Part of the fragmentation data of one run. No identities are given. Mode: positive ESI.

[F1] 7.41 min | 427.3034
ProductMz | rel_int
427.304 | 999
311.290 | 86
135.024 | 80
171.015 | 76
425.216 | 67
166.121 | 63
425.283 | 63
151.150 | 48
173.121 | 46
411.256 | 40
171.140 | 36
186.947 | 34
343.267 | 32

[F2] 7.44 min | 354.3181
ProductMz | rel_int
331.302 | 999
354.315 | 510
313.289 | 359
147.083 | 217
332.308 | 184
349.318 | 131
77.005 | 120
107.053 | 94
121.068 | 76
295.277 | 75
99.063 | 68
338.340 | 66
79.006 | 59
332.255 | 51
352.310 | 51
314.283 | 47
113.075 | 43
97.032 | 41
178.949 | 41
307.185 | 41
311.290 | 41
116.057 | 40
217.197 | 40
93.035 | 38
109.099 | 38
117.074 | 38
141.107 | 38
350.322 | 38
79.024 | 35
165.086 | 35
282.867 | 35
184.066 | 34
229.178 | 34
271.246 | 34
315.285 | 32
120.047 | 31

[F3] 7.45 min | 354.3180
ProductMz | rel_int
331.303 | 999
354.317 | 400
332.305 | 367
313.294 | 189
131.089 | 145
147.082 | 123
333.307 | 101
117.072 | 98
349.313 | 72
99.060 | 71
75.027 | 66
314.300 | 65
95.013 | 54
111.063 | 50
149.084 | 41
77.004 | 38
269.258 | 38
335.280 | 38
295.282 | 36
167.180 | 31

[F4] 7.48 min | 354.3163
ProductMz | rel_int
331.304 | 999
354.318 | 651
332.305 | 225
131.090 | 212
77.005 | 206
313.291 | 201
349.314 | 159
147.086 | 110
89.045 | 89
113.075 | 87
149.103 | 76
95.014 | 73
75.026 | 68
117.073 | 65
79.021 | 56
97.044 | 56
101.042 | 48
114.083 | 47
165.085 | 47
350.311 | 47
197.182 | 46
315.155 | 43
338.338 | 43
113.130 | 42
121.069 | 42
89.060 | 41
99.062 | 40
135.085 | 40
201.162 | 40
228.195 | 38
314.274 | 38
125.134 | 36
177.131 | 36
266.228 | 36
111.112 | 34
161.099 | 34

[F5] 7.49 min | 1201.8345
ProductMz | rel_int
1201.833 | 999
359.225 | 117
1199.632 | 117
438.189 | 100
884.428 | 93
319.238 | 83
1143.798 | 83
1197.754 | 83
422.316 | 80
1183.054 | 80
143.086 | 77
257.226 | 73
599.485 | 73
869.471 | 73
1199.890 | 73
1133.674 | 70
239.139 | 67
441.273 | 67
227.174 | 60
1198.627 | 60
1001.024 | 57
1197.864 | 57
126.091 | 53
185.123 | 53
201.130 | 53
1131.724 | 53

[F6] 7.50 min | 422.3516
ProductMz | rel_int
223.113 | 999
199.163 | 606
310.284 | 508
360.818 | 459
405.350 | 459
146.982 | 442
205.108 | 410
162.974 | 393
382.742 | 393
361.361 | 377
403.365 | 328
266.142 | 295
321.155 | 295
322.148 | 295
316.065 | 262

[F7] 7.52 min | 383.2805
ProductMz | rel_int
372.425 | 999
318.028 | 586
141.128 | 543
128.102 | 500
287.105 | 478
335.085 | 456
381.334 | 456
131.018 | 413
176.081 | 413
381.161 | 391
209.184 | 348
338.340 | 348

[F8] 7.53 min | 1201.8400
ProductMz | rel_int
1201.841 | 999
1198.859 | 132
1197.896 | 89
309.194 | 78
603.388 | 78
1199.134 | 78
835.976 | 76
1200.272 | 76
177.145 | 74
594.823 | 74
936.119 | 69
877.504 | 65
1191.205 | 65
248.166 | 59
632.540 | 59
233.173 | 54
935.078 | 54
1189.637 | 54
791.480 | 52
503.312 | 50
991.541 | 48
1084.741 | 48
1198.668 | 48
589.104 | 46
766.506 | 46
901.296 | 46
314.281 | 43
1183.125 | 43
326.233 | 41
521.311 | 41
1034.101 | 41
1064.077 | 41
1145.648 | 41
380.978 | 39
544.748 | 39
807.278 | 39

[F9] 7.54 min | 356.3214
ProductMz | rel_int
331.303 | 999
354.324 | 936
332.309 | 504
313.295 | 461
75.026 | 275
95.017 | 239
314.291 | 236
149.099 | 196
354.276 | 136
113.083 | 123
333.292 | 120
77.026 | 110
276.819 | 110
108.049 | 106
131.084 | 103
159.108 | 103
103.053 | 96
330.101 | 96
124.059 | 93
206.165 | 93
267.188 | 93
78.006 | 86
84.087 | 86
149.135 | 86
349.315 | 86
258.224 | 83
295.280 | 83
83.080 | 80
350.311 | 80
77.003 | 73
326.851 | 73
235.238 | 70
310.314 | 70
337.307 | 70
129.091 | 66
166.034 | 66

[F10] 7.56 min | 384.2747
ProductMz | rel_int
335.883 | 999
128.106 | 881
323.180 | 793
203.175 | 734
382.329 | 734
382.250 | 705
87.042 | 676
111.117 | 676
159.116 | 676
233.232 | 676
162.902 | 617
341.247 | 588
344.334 | 588
338.352 | 558

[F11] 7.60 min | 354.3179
ProductMz | rel_int
331.303 | 999
354.320 | 648
313.296 | 302
332.306 | 233
95.015 | 161
314.292 | 105
145.102 | 104
85.047 | 79
77.005 | 75
147.086 | 75
75.027 | 74
349.319 | 72
129.070 | 69
149.100 | 63
264.286 | 59
131.089 | 56
99.065 | 55
331.261 | 55
337.238 | 55
283.249 | 51
79.021 | 50
103.054 | 50
113.079 | 49
79.004 | 47
245.234 | 47
135.084 | 44
125.134 | 41
223.207 | 41
331.392 | 41
113.030 | 40
253.277 | 40
293.084 | 40
324.332 | 40
333.304 | 40
90.052 | 38
295.285 | 38

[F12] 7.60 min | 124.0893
ProductMz | rel_int
124.086 | 999
123.089 | 110
124.035 | 47
123.956 | 36

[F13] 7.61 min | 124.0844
ProductMz | rel_int
124.086 | 999
124.040 | 140

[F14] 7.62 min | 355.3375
ProductMz | rel_int
331.300 | 999
313.292 | 441
332.305 | 297
131.088 | 195
95.017 | 137
349.317 | 111
77.004 | 110
93.037 | 91
75.028 | 80
267.258 | 71
99.062 | 70
125.022 | 70
351.321 | 69
135.083 | 62
244.221 | 59
247.205 | 58
295.283 | 58
117.075 | 57
79.021 | 51
338.340 | 47
221.016 | 44
245.186 | 41
129.068 | 38
153.094 | 38
235.246 | 38
303.291 | 38
254.241 | 37
314.296 | 36
159.078 | 34
287.261 | 34
112.062 | 33
289.249 | 33
161.100 | 32
350.314 | 32
78.004 | 30
103.061 | 30

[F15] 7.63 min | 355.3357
ProductMz | rel_int
331.303 | 999
313.291 | 351
117.072 | 206
332.300 | 125
75.027 | 100
333.302 | 91
135.085 | 88
129.072 | 69
147.089 | 69
95.015 | 59
314.307 | 59
131.089 | 57
297.066 | 57
83.084 | 56
125.131 | 51
274.107 | 51
111.115 | 47
89.043 | 44
293.267 | 44
77.005 | 42
303.707 | 42
338.338 | 42
118.066 | 40
134.102 | 40
246.234 | 40
271.163 | 40
209.224 | 37
97.045 | 35
209.192 | 35
310.306 | 35
137.082 | 34
181.195 | 32
290.267 | 32
313.256 | 32
331.797 | 32
136.075 | 30

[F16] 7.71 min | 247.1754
ProductMz | rel_int
124.087 | 999
125.087 | 191
165.113 | 166
206.135 | 88
221.152 | 83
148.086 | 54
166.117 | 47
102.944 | 45
189.107 | 45

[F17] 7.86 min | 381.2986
ProductMz | rel_int
381.303 | 999
338.349 | 254
195.122 | 135
365.290 | 119
87.044 | 109
341.329 | 85
149.022 | 81
281.226 | 74
135.115 | 66
98.983 | 59
363.323 | 55
109.104 | 52
290.828 | 50
321.312 | 50
361.143 | 45
379.378 | 45
379.097 | 43
379.164 | 40
320.053 | 38

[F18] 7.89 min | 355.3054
ProductMz | rel_int
331.301 | 999
313.292 | 219
77.005 | 132
332.307 | 122
117.072 | 114
99.064 | 108
95.014 | 107
113.078 | 104
349.314 | 83
145.103 | 76
353.289 | 75
147.085 | 73
333.311 | 66
79.026 | 44
102.029 | 41
314.303 | 39
203.118 | 38
302.147 | 37
112.065 | 35
129.070 | 35
145.072 | 35
295.268 | 35
163.116 | 31

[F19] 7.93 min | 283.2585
ProductMz | rel_int
107.085 | 999
136.119 | 841
125.094 | 815
143.093 | 789
201.865 | 789
156.133 | 736
259.903 | 736
228.150 | 683
101.061 | 657
138.130 | 657
81.070 | 631
183.185 | 605
184.209 | 605
205.193 | 605
111.081 | 579
214.215 | 526
265.217 | 526
219.863 | 500
256.135 | 500

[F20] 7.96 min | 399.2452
ProductMz | rel_int
299.165 | 999
399.249 | 821
199.073 | 673
101.097 | 217
143.009 | 112
343.201 | 85
397.281 | 77
102.098 | 68
384.346 | 61
265.187 | 59
124.998 | 55
296.278 | 55
311.139 | 53
103.103 | 50
301.170 | 50
300.160 | 46
190.907 | 44
195.169 | 44
331.995 | 42
344.199 | 39
355.222 | 39
219.991 | 37
397.322 | 37

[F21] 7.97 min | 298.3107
ProductMz | rel_int
298.314 | 999
83.083 | 141
97.102 | 96
140.142 | 86
151.147 | 86
89.060 | 79
95.050 | 76
159.141 | 76
239.131 | 59
209.151 | 55

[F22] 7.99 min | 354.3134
ProductMz | rel_int
331.302 | 999
313.294 | 445
349.312 | 194
314.296 | 175
75.025 | 155
331.822 | 148
117.075 | 143
332.307 | 138
131.087 | 127
113.074 | 122
89.041 | 120
135.083 | 118
295.275 | 97
149.098 | 83
331.925 | 76
129.075 | 74
101.039 | 67
103.060 | 67
153.124 | 65
312.326 | 65
338.343 | 65
136.090 | 60
285.000 | 60
315.276 | 60
350.316 | 58
98.103 | 55
125.096 | 55
349.815 | 53
111.062 | 51
147.081 | 51
169.192 | 48
265.274 | 48
107.052 | 46
114.074 | 46
115.058 | 46
127.090 | 46

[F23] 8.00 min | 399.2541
ProductMz | rel_int
299.160 | 999
199.075 | 587
101.097 | 358
243.094 | 100
397.326 | 89
336.038 | 66
199.035 | 52
200.061 | 52
275.082 | 52
190.899 | 50
397.195 | 50
338.339 | 46
123.121 | 42
309.166 | 41
321.814 | 41
308.286 | 39
397.282 | 39
330.085 | 37
269.797 | 33
383.168 | 33
83.085 | 31
324.903 | 31

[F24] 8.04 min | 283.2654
ProductMz | rel_int
283.261 | 999
265.251 | 102
177.163 | 83
259.901 | 76
115.073 | 72
79.051 | 65
83.050 | 65
83.082 | 60
267.228 | 49
102.091 | 46
122.082 | 46
93.070 | 44
107.084 | 42
242.283 | 42

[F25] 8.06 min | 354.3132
ProductMz | rel_int
331.303 | 999
354.318 | 420
313.292 | 323
332.304 | 250
95.015 | 151
77.004 | 97
75.026 | 92
117.072 | 81
349.314 | 58
113.078 | 56
314.304 | 55
99.063 | 48
89.043 | 38
79.019 | 37
85.045 | 37
107.053 | 36
147.085 | 36
131.086 | 35
350.324 | 35
331.242 | 34

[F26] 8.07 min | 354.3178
ProductMz | rel_int
331.302 | 999
354.320 | 328
313.292 | 157
332.302 | 132
349.313 | 120
75.025 | 92
77.004 | 91
147.085 | 86
117.073 | 86
113.079 | 62
135.081 | 50
314.297 | 50
111.114 | 48
143.090 | 48
131.083 | 45
99.062 | 41
350.315 | 37
95.014 | 34
121.067 | 33
93.034 | 32
310.309 | 32
100.076 | 31
149.095 | 31

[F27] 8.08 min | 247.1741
ProductMz | rel_int
124.087 | 999
206.136 | 141
165.115 | 85
166.116 | 68
148.074 | 60
125.080 | 45
126.068 | 41
207.127 | 41

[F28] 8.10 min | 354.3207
ProductMz | rel_int
331.303 | 999
354.319 | 500
313.289 | 339
117.074 | 252
121.062 | 163
95.015 | 147
97.100 | 145
350.320 | 137
75.026 | 134
99.062 | 118
131.086 | 118
113.078 | 110
114.087 | 108
352.355 | 108
147.122 | 100
191.151 | 100
293.288 | 84
79.019 | 82
310.316 | 82
83.084 | 79
89.041 | 79
93.037 | 76
125.065 | 76
334.884 | 76
305.095 | 74
115.058 | 71
295.282 | 68
129.073 | 66
313.779 | 66
311.158 | 63
314.280 | 63
338.338 | 63
96.012 | 60
111.115 | 60
332.295 | 60
147.075 | 58

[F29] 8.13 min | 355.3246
ProductMz | rel_int
331.302 | 999
355.321 | 367
313.291 | 309
332.304 | 302
131.087 | 186
99.059 | 134
349.312 | 134
117.075 | 132
79.018 | 129
77.005 | 127
147.081 | 123
89.041 | 115
127.094 | 87
95.015 | 75
338.336 | 71
133.088 | 61
353.272 | 61
111.118 | 60
121.071 | 58
243.214 | 58
75.026 | 57
314.293 | 55
334.314 | 51
76.031 | 49
200.214 | 47
226.212 | 47
97.045 | 46
350.326 | 46
193.199 | 44
93.038 | 43
149.096 | 42
307.090 | 40
85.100 | 39
113.075 | 39
141.112 | 39
247.212 | 39

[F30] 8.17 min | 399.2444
ProductMz | rel_int
399.250 | 999
299.160 | 978
199.073 | 811
101.096 | 257
300.161 | 154
200.074 | 131
98.984 | 121
148.125 | 88
205.206 | 81
229.152 | 67
97.099 | 63
397.165 | 63
83.048 | 58
231.216 | 56
245.078 | 56
340.326 | 54
255.143 | 52
102.096 | 50
335.924 | 50
353.234 | 50
265.251 | 42
301.171 | 42
397.237 | 42
199.040 | 38
247.245 | 38
299.056 | 38
365.322 | 33

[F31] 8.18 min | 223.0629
ProductMz | rel_int
223.063 | 999
207.038 | 451
155.972 | 337
200.966 | 271
209.012 | 265
191.998 | 253
154.971 | 223
75.027 | 217
201.976 | 193
211.999 | 193
149.136 | 175
205.198 | 175
181.137 | 156
208.033 | 150
182.967 | 144
206.193 | 114

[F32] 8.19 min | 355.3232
ProductMz | rel_int
331.302 | 999
313.289 | 176
349.318 | 148
147.084 | 134
332.313 | 124
355.324 | 116
333.296 | 101
129.074 | 98
95.022 | 93
75.026 | 90
107.055 | 83
77.004 | 78
295.288 | 58
201.094 | 56
269.043 | 55
111.045 | 51
165.093 | 50
294.288 | 50
334.417 | 50
81.070 | 48
101.059 | 48
140.082 | 48
159.018 | 48
314.294 | 48
85.104 | 46
148.087 | 46
212.126 | 45
128.096 | 43
196.167 | 43
314.250 | 43
83.082 | 40
145.100 | 40
285.011 | 38
89.039 | 37
101.042 | 37
271.242 | 35

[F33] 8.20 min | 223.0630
ProductMz | rel_int
223.062 | 999
155.973 | 503
156.984 | 392
165.051 | 340
163.150 | 333
205.196 | 281
149.132 | 222
165.983 | 222
96.937 | 215
122.105 | 215
192.005 | 215
190.997 | 202
114.947 | 163
209.004 | 157
194.994 | 150
141.936 | 144
207.172 | 137
125.952 | 131
200.968 | 124

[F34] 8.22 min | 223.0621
ProductMz | rel_int
223.063 | 999
149.130 | 398
156.981 | 303
177.963 | 230
209.006 | 220
197.982 | 209
205.193 | 173
211.004 | 167
198.972 | 157
207.020 | 152
203.951 | 146
155.972 | 136
210.010 | 136
118.998 | 131
132.959 | 131
159.944 | 131
107.088 | 125
135.116 | 115
190.989 | 115
138.056 | 105
182.937 | 105

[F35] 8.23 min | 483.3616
ProductMz | rel_int
483.366 | 999
90.059 | 133
98.986 | 105
389.287 | 96
175.077 | 92
268.888 | 77
480.471 | 68
191.102 | 65
213.006 | 65
248.179 | 65
349.201 | 62

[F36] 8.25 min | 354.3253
ProductMz | rel_int
331.303 | 999
313.290 | 353
131.091 | 201
121.067 | 195
349.312 | 187
314.306 | 175
113.076 | 155
332.309 | 150
295.277 | 138
77.005 | 120
75.025 | 116
125.140 | 94
117.073 | 84
307.180 | 74
332.277 | 74
147.083 | 66
98.103 | 64
85.102 | 58
333.311 | 58
89.041 | 56
98.983 | 56
101.036 | 56
251.271 | 56
181.049 | 54
334.295 | 54
100.061 | 52
107.052 | 52
136.084 | 52
199.075 | 52
280.176 | 52
169.051 | 50
135.049 | 48
195.211 | 48
199.034 | 48
93.041 | 46
153.159 | 46

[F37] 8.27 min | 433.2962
ProductMz | rel_int
433.298 | 999
229.000 | 372
197.014 | 368
179.002 | 273
194.996 | 225
431.372 | 215
98.985 | 211
213.010 | 194
221.115 | 188
351.184 | 150
297.090 | 130
430.370 | 130
268.099 | 119
267.094 | 112
146.985 | 109
311.297 | 109
135.078 | 106
198.970 | 106
223.030 | 106
107.086 | 102
417.357 | 95
198.013 | 92
182.994 | 89
386.102 | 89
192.964 | 85
215.992 | 85
165.050 | 82
215.169 | 78
285.088 | 78
244.117 | 75
214.984 | 72
367.194 | 72
214.007 | 68
431.263 | 68
137.131 | 65
151.073 | 65

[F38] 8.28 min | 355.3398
ProductMz | rel_int
331.303 | 999
332.312 | 187
95.014 | 157
313.296 | 157
77.005 | 113
131.087 | 107
117.074 | 90
333.302 | 76
75.028 | 64
145.102 | 59
163.116 | 58
139.144 | 50
251.268 | 47
147.087 | 46
195.207 | 44
200.895 | 44
177.164 | 43
133.086 | 40
169.145 | 40
121.064 | 37
211.240 | 37
321.326 | 37
338.353 | 35
349.312 | 34
353.297 | 32
129.072 | 30
295.275 | 30
315.302 | 30

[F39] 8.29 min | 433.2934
ProductMz | rel_int
433.296 | 999
98.984 | 385
431.356 | 212
210.990 | 190
194.992 | 180
215.008 | 110
197.015 | 108
351.188 | 84
197.202 | 80
267.088 | 80
164.987 | 76
284.084 | 76
431.252 | 74
151.113 | 71
180.989 | 71
179.105 | 69
179.000 | 65
199.981 | 65
213.009 | 65
247.037 | 65
431.109 | 65
371.331 | 63
405.809 | 63
230.000 | 58
120.084 | 56
193.067 | 56
372.332 | 56
196.978 | 54
232.001 | 54
221.140 | 52
155.036 | 50
187.149 | 50
273.112 | 50
284.271 | 50
407.285 | 50
89.059 | 48

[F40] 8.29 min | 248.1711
ProductMz | rel_int
124.086 | 999
206.142 | 178
148.087 | 73
189.105 | 66
204.103 | 66
147.094 | 61
190.120 | 61
193.187 | 57
221.144 | 55
187.146 | 48

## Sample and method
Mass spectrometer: maXis
Study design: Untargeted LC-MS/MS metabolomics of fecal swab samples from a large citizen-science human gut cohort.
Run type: blank
Title: AmericanGut3K dataset
Tags: Fecal
Accession: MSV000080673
